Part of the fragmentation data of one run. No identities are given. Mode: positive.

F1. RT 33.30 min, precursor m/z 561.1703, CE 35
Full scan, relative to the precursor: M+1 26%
mz,intensity
188.0835,32
188.9862,11
196.0609,8
204.9780,100
205.9997,24
357.4133,10
358.2173,7
399.2709,32
400.3598,7
417.1059,6
422.8920,10
429.3630,8
481.7620,7
489.2001,6
491.8674,5
497.3188,5
501.3502,13
502.4518,7
515.5666,12
517.4290,5
518.3451,9
525.5948,12
526.2733,5
539.2366,6
540.4298,8
543.3727,21
544.2710,18
545.0770,10

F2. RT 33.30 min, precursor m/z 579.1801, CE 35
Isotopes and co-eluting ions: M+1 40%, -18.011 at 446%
mz,intensity
175.2060,2
205.1210,7
255.1279,13
321.9902,2
375.1271,100
380.6676,3
396.0541,2
398.3100,4
417.2175,28
449.8950,2
477.3086,2
486.0459,4
499.2865,3
504.6757,2
508.0217,3
533.2208,3
534.7202,3
535.4161,6
542.1034,2
543.2977,2
548.8290,7
550.4006,2
560.4025,10
562.1881,4
566.4716,3
567.4260,4
570.3997,5

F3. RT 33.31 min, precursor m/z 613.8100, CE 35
mz,intensity
188.1641,3
205.0695,5
235.0628,3
247.0417,3
299.7170,5
335.3016,5
340.3036,4
344.2368,3
375.4020,4
384.0687,100
384.9430,12
409.1210,9
416.1772,4
421.0718,3
422.2282,3
444.2393,3
449.3168,4
452.4513,5
508.1851,4
532.4591,6
549.2760,3
570.2515,5
582.4700,4
586.8896,4
589.3880,5
595.2968,9
596.2960,14
601.5519,7

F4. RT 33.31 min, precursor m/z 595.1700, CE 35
mz,intensity
188.0846,16
205.0275,100
321.2526,4
329.2029,5
390.9457,18
393.7712,7
465.2914,5
466.4155,8
483.9272,9
504.4720,10
530.4288,6
532.2891,5
533.2274,10
533.8937,12
535.5582,5
550.5218,7
556.3350,14
563.7300,25
564.8174,15
565.6559,7
569.1840,6
571.0330,5
575.3529,5
576.6171,10
577.4271,14
578.2991,7
581.9569,8
585.5993,7

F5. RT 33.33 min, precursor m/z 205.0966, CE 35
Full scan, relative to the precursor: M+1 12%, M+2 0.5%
mz,intensity
188.0588,100

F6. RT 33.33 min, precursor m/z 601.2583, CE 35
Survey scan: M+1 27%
mz,intensity
188.0511,36
205.0535,100
259.0897,3
332.6651,6
361.0322,4
378.4183,4
379.0380,14
397.0822,6
421.4692,3
436.0815,2
446.8096,3
454.8893,5
508.4970,3
510.1537,3
511.7838,3
517.6819,9
527.0780,12
527.8115,3
535.1771,7
541.9441,4
561.3314,4
574.3822,4
580.8155,2
583.5402,2
586.8395,5
592.3288,5
592.9698,3

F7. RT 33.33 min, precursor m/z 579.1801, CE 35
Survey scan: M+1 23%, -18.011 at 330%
mz,intensity
204.9979,11
213.2336,2
255.1040,15
308.3439,2
354.1658,2
375.0714,100
412.3186,3
417.2657,29
462.1763,3
496.3256,2
505.4219,3
507.0982,5
521.3792,4
526.4662,5
530.6297,3
533.2292,5
535.4062,5
542.1948,3
543.6280,2
553.9761,2
560.8631,18
561.7524,9
562.5496,5
571.2183,3

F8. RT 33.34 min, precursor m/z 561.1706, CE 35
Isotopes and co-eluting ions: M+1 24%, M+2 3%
mz,intensity
188.0502,37
189.0132,15
196.1059,7
205.0223,100
206.0514,46
337.1157,5
358.2203,18
382.4200,7
396.8183,9
399.4409,42
414.1506,6
422.7708,6
429.1410,20
488.3451,14
501.3420,9
503.3166,12
504.6522,10
508.1625,10
518.6103,8
522.3561,8
533.1259,12
541.3230,5
543.4469,22
544.2510,20
545.2149,13
549.8917,19
550.7991,7
551.7865,19

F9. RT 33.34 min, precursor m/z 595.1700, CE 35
mz,intensity
188.1261,44
205.1772,100
326.2867,5
361.2766,7
371.7889,6
391.2549,13
433.4127,6
466.8455,7
492.1747,28
505.1917,7
521.5467,7
527.2685,9
528.3904,8
536.7454,8
542.3026,10
549.0510,7
550.2996,9
558.7999,17
560.4189,13
561.2357,7
562.5098,6
565.1868,18
569.4717,17
576.3278,12
577.2318,36
577.8406,11
583.5943,10
586.0557,25

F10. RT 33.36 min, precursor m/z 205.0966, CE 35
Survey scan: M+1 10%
mz,intensity
188.0100,100

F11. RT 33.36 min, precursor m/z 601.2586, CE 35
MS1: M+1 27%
mz,intensity
188.1083,31
205.0410,100
259.1604,3
361.0829,4
378.9351,17
397.0172,5
466.4822,2
478.3940,3
508.2706,4
526.0950,3
534.9279,3
541.3964,2
557.9438,3
573.6791,7
582.3967,5
583.8286,4
587.0270,6
588.6473,3
590.7538,3
591.8555,3
592.4557,3

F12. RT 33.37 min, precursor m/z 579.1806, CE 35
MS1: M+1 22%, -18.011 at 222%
mz,intensity
205.0052,4
255.1853,3
375.0255,100
416.3051,3
417.1046,8
450.4089,4
482.4345,3
493.7642,3
550.4438,9
557.1742,4
560.4389,5
561.2031,3
565.5483,3
570.5537,7
573.6766,4

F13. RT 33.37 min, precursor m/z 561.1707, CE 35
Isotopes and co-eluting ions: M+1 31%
mz,intensity
178.1494,9
182.1018,6
188.0561,37
189.0360,14
203.0869,4
205.0352,100
247.0135,6
357.0356,11
358.2789,10
399.3116,38
433.2188,10
460.2707,4
464.2596,5
479.5458,4
480.4092,13
488.2905,13
489.3702,3
499.2364,6
501.2114,13
512.1058,23
516.3467,11
526.3248,10
533.2325,8
541.1457,4
543.3539,16
544.1693,17
547.7917,8
552.7641,23

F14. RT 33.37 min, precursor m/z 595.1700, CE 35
mz,intensity
188.0977,49
203.1445,4
204.9325,100
367.8474,7
390.1642,6
390.9602,5
434.7656,3
451.3365,3
459.7404,3
471.3945,3
489.0362,3
490.3692,4
492.2896,6
540.0486,3
541.3780,3
549.8279,6
550.5842,5
551.8715,6
556.2149,5
563.1567,6
567.2056,3
567.9667,4
570.5713,9
576.3359,5
577.0683,13
578.2001,8
583.3528,4
585.4483,4

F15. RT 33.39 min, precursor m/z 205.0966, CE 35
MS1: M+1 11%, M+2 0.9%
mz,intensity
188.0365,100

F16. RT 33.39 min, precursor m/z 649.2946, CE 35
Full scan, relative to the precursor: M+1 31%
mz,intensity
188.0871,25
205.0550,100
579.8868,2
589.4001,4
592.2446,3
616.8182,2
631.2625,4

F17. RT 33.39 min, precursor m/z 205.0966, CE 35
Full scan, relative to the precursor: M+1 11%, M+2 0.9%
mz,intensity
188.9367,100

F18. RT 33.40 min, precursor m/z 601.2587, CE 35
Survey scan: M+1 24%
mz,intensity
187.9873,38
188.8972,4
205.0371,100
206.0159,19
259.2051,3
340.6793,2
361.2245,2
379.0914,19
380.0984,4
396.9521,6
486.0632,2
500.5654,3
508.1342,4
543.0078,3
561.2199,2
573.3229,3
573.9694,7
584.1580,7
588.1262,3
591.0604,7
592.5239,4
594.0403,7

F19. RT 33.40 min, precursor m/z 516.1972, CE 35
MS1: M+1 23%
mz,intensity
188.1166,16
205.0787,100
312.1716,86
349.8669,4
373.0812,2
387.4705,3
401.0240,3
421.3876,2
427.2905,4
435.3427,10
441.7104,4
466.2487,3
472.3842,5
480.4073,3
495.9308,5
497.1754,3
498.4964,4
499.4159,2
503.5127,3
505.0400,8
507.6876,8
508.8439,7

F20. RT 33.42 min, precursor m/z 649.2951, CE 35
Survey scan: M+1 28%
mz,intensity
188.0967,23
205.0848,100
345.2402,3
411.0376,3
429.3311,3
581.5585,3
587.5827,4
604.3258,4
613.1225,3
614.9830,2
621.6158,2
630.0166,3
631.2117,8

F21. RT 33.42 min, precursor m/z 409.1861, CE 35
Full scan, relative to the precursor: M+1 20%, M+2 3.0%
mz,intensity
187.9882,28
204.9619,100
391.1831,2

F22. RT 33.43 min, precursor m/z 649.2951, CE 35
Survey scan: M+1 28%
mz,intensity
187.9868,31
189.0326,15
204.0966,5
205.0312,100
206.1054,63
386.2376,7
420.4374,7
446.0406,6
473.4329,23
474.2845,6
476.2215,21
483.4716,12
520.2593,7
530.0327,20
588.3304,5
601.7908,24
606.9342,15
607.9764,7
611.3004,12
613.8173,10
621.4750,20
623.2860,10
624.4778,40
631.9811,47
632.7816,7
635.0598,23
637.1821,10
638.6866,28

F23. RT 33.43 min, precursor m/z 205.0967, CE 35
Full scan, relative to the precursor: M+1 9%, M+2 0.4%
mz,intensity
188.9545,100

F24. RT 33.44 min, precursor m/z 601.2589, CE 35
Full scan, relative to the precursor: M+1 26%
mz,intensity
188.0779,34
189.0390,10
204.9837,100
206.0633,21
360.7827,3
379.0521,24
380.1391,5
396.7681,2
508.4156,5
537.6888,4
553.0557,3
558.0768,3
569.9014,3
573.7125,9
574.5965,2
579.9645,8
583.4387,4
586.0504,2
587.2910,3
589.0190,2
592.5378,10
594.1002,9
595.6345,5

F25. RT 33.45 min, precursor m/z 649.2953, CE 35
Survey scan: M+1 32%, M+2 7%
mz,intensity
187.9568,31
205.0294,100
371.3276,4
426.8478,4
433.0341,2
450.8435,3
457.1491,5
457.7896,3
473.2434,5
474.2091,2
501.0611,3
529.7090,4
565.1672,4
586.7350,2
600.3201,4
604.6725,3
612.8058,9
616.1219,11
617.3155,5
630.5955,6
631.3505,10
632.3283,5
638.7188,5

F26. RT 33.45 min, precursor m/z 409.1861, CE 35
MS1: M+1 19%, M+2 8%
mz,intensity
146.0029,4
163.0766,2
188.0833,26
205.0981,100
211.1169,2
247.0300,5
341.3022,2
391.0880,12
392.1820,4

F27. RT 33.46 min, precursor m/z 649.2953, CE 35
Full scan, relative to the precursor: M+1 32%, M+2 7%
mz,intensity
188.0084,30
189.2313,17
205.0907,100
206.1110,72
280.9581,7
364.4465,13
370.7037,6
377.4237,8
446.7462,8
458.4373,20
474.1833,11
499.7533,7
501.1925,6
511.6207,8
518.2511,8
531.1695,9
532.2681,10
548.5866,8
595.9037,14
597.2092,7
600.0102,8
604.2952,7
608.0145,10
613.9946,7
615.1750,12
621.0187,12
631.9765,12
638.4545,23

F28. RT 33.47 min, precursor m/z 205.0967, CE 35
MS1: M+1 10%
mz,intensity
188.3203,7
189.0174,100

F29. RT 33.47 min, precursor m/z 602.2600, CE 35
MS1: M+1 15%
mz,intensity
187.9885,33
189.0056,10
204.9955,100
206.1385,33
258.9180,6
265.0301,5
321.0632,3
362.1952,4
369.2747,3
379.1317,18
380.0604,3
443.3900,4
467.2407,7
505.5711,8
507.9698,6
535.7890,9
546.5471,6
557.1058,3
566.4218,3
573.4168,17
574.0639,3
579.4273,15
580.1301,6
584.9389,2
587.9228,7
591.2952,3
592.2616,11
592.8668,21

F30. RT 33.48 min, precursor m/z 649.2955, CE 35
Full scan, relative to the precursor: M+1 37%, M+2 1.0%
mz,intensity
188.1385,24
189.1562,9
205.1154,100
206.0547,65
273.2540,8
434.1229,9
446.1299,21
452.3253,9
453.3099,13
457.9799,9
477.1030,11
496.4559,9
545.8068,15
559.8702,8
576.6357,12
587.5512,31
602.6747,8
610.8749,33
614.1407,13
622.0106,21
627.2704,21
628.8658,24
631.1725,17
632.0712,16
637.0199,26
638.7557,24
640.3830,17
641.0563,40

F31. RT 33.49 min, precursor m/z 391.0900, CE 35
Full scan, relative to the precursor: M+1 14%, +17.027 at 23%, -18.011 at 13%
mz,intensity
148.9713,92
166.9720,30
180.9778,51
198.0318,10
198.9356,8
222.0934,3
252.2225,3
255.2695,3
260.0497,17
260.8636,9
272.3232,3
278.9212,100
301.9458,5
313.2730,4
318.3191,6
329.2821,3
332.1491,4
347.3127,2
348.6653,6
359.4339,2
360.0735,4
363.1946,4
371.0255,4
371.8568,5
372.8174,72
373.4615,4
376.7082,7
381.8524,11

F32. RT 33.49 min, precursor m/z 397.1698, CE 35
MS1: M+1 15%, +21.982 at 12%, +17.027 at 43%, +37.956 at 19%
mz,intensity
193.0855,14
205.1031,9
211.1067,14
227.1084,15
254.0119,19
258.2451,6
276.1178,9
277.1372,8
301.1620,9
310.1767,5
310.9242,11
328.2501,38
347.1835,38
351.2488,27
353.1538,100
355.3003,45
365.6912,72
368.8783,14
373.3607,16
384.7036,75
388.3400,77

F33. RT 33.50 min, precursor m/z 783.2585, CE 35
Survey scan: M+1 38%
mz,intensity
416.9587,4
537.4996,2
579.1259,100
615.7776,2
693.5958,2
701.5486,6
723.5342,3
727.4976,7
728.4088,2
770.0071,5

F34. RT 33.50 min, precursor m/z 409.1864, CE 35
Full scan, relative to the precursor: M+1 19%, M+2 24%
mz,intensity
188.0936,31
205.0535,100
210.7561,2
225.7640,2
228.0811,3
244.1114,3
245.1844,3
247.1419,4
286.7690,2
307.6827,2
321.0657,3
327.1437,2
369.7557,2
373.4561,2
387.2474,5
391.3563,26
392.2608,17
399.1498,8
399.8027,17

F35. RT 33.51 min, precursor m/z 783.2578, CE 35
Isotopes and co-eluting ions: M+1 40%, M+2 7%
mz,intensity
417.2576,6
578.5566,7
579.1780,100
647.4246,2
726.1950,3

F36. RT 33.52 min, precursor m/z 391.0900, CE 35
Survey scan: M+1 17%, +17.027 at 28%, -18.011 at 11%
mz,intensity
147.0740,3
148.9992,87
166.8792,33
179.8769,3
181.0941,21
187.0244,5
198.1094,6
198.8327,2
205.2191,8
207.0822,6
227.0982,6
251.2762,2
253.1622,4
255.1318,6
258.7349,4
279.0223,100
284.9599,4
301.1154,4
302.2461,4
341.8157,3
345.0565,4
370.6699,8
372.1739,12
373.0595,38
374.1318,23
379.3331,4
381.1689,5
382.8857,13

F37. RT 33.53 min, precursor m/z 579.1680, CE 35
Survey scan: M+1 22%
mz,intensity
255.1701,46
375.1036,5
417.1418,100

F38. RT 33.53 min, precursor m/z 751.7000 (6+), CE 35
mz,intensity
713.7334,8
818.3704,10
836.5170,8
855.1136,16
858.8257,29
962.9540,9
1804.4882,22
1808.0046,8
1836.0011,37
1880.2860,11
1896.5533,21
1902.7994,19
1928.1007,31
1946.0145,27
1953.8396,73
1954.9041,100
1962.9905,18
1968.2794,33
1974.7394,45
1976.9402,21
1980.5177,31
1983.0927,12
1984.0676,34
1988.5144,45
1989.4698,42
1993.2317,10
1993.9957,15
1999.4640,9

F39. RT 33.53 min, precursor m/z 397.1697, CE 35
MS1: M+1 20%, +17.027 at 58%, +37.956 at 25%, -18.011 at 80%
mz,intensity
149.0792,6
166.0549,6
181.1172,14
205.0257,20
258.9863,16
271.1848,35
276.1777,48
290.0382,8
311.1387,41
312.9413,16
321.9970,4
349.2277,23
353.2536,90
356.2386,13
379.0862,100
381.9431,7
385.0505,17
387.9583,55
388.8331,11
391.1485,28

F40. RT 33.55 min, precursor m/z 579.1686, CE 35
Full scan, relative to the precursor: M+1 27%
mz,intensity
255.0897,38
375.0422,3
417.1121,100

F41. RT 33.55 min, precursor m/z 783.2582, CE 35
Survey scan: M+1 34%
mz,intensity
417.1840,5
579.0775,100
763.4520,3

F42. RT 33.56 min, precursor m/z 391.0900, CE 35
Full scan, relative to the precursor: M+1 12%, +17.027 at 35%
mz,intensity
135.8661,3
140.0237,3
143.0661,6
149.0330,72
166.9635,56
179.2278,2
179.9264,2
181.0490,67
182.0114,5
187.0085,2
205.1417,5
207.2315,5
222.2031,2
227.1939,2
259.0157,6
259.9928,12
261.2903,2
278.9677,100
300.3260,5
330.9623,2
336.8993,9
345.2956,12
359.3913,24
372.8454,46
373.8612,5
381.6965,6
383.0481,12

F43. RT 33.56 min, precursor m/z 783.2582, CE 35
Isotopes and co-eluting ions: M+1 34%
mz,intensity
535.1772,3
579.0796,44
580.1778,100
637.4168,4
659.5840,4
682.4307,4
742.7007,4
749.0799,7
751.4500,4
755.3484,5
758.0781,3
758.7318,5
761.8405,2
766.4094,3
768.3116,6
774.3343,3

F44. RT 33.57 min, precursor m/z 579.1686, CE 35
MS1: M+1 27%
mz,intensity
255.1032,33
256.1874,6
417.1310,100
418.1932,19

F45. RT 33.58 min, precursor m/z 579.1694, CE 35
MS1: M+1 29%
mz,intensity
255.0960,38
417.1636,100

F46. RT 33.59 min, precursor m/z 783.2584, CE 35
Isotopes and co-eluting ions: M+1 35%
mz,intensity
255.0695,2
417.2369,7
418.2664,4
579.0983,54
580.2089,100
649.4444,2
652.7112,2
655.4938,2
693.7309,4
714.8820,2
745.9320,4
752.0073,7
753.3316,2
754.6530,10
756.7379,2
760.8865,9
765.5807,2
766.6055,7
767.4709,3
769.2346,4
777.9211,9

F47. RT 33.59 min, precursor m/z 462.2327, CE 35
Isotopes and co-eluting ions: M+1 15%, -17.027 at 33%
mz,intensity
247.1122,4
265.1835,32
308.8588,9
315.1321,3
328.4085,5
345.0365,4
358.1149,2
375.0860,3
395.9342,3
399.0529,2
400.3253,2
401.3189,9
403.2008,2
415.5074,10
421.0261,4
424.7123,14
426.7289,100
427.3933,7
443.0870,3
443.9416,23
444.7556,58
454.0909,7

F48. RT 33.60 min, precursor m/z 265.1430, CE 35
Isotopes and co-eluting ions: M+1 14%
mz,intensity
157.1279,2
175.0937,5
187.1758,3
193.0623,3
200.9779,3
203.0378,8
217.0755,7
219.1971,2
229.1392,8
235.1013,4
246.9675,100

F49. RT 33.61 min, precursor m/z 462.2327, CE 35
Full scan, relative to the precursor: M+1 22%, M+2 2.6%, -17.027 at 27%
mz,intensity
182.1898,4
265.0874,41
299.8645,3
313.2622,3
314.9515,3
333.2019,7
365.1854,3
382.3148,2
397.4302,3
398.1388,3
399.4300,3
416.0771,10
418.4922,3
425.9051,15
426.8726,100
443.0226,9
444.0153,37
444.9376,39
449.9510,3

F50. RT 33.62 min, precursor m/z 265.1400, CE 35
mz,intensity
174.9719,5
187.0835,2
192.9680,3
201.1379,3
203.0800,7
205.0960,2
211.1314,2
217.0533,6
219.1504,2
229.1473,8
235.0983,5
246.9748,100

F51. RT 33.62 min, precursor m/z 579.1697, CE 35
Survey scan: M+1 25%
mz,intensity
255.0678,37
256.1461,6
417.1115,100
418.1422,25

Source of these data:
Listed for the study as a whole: food metagenome, blank sample
MS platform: LTQ-FT (Thermo Fisher Scientific)
Sample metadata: food: Tofu; organism: food metagenome
Dataset: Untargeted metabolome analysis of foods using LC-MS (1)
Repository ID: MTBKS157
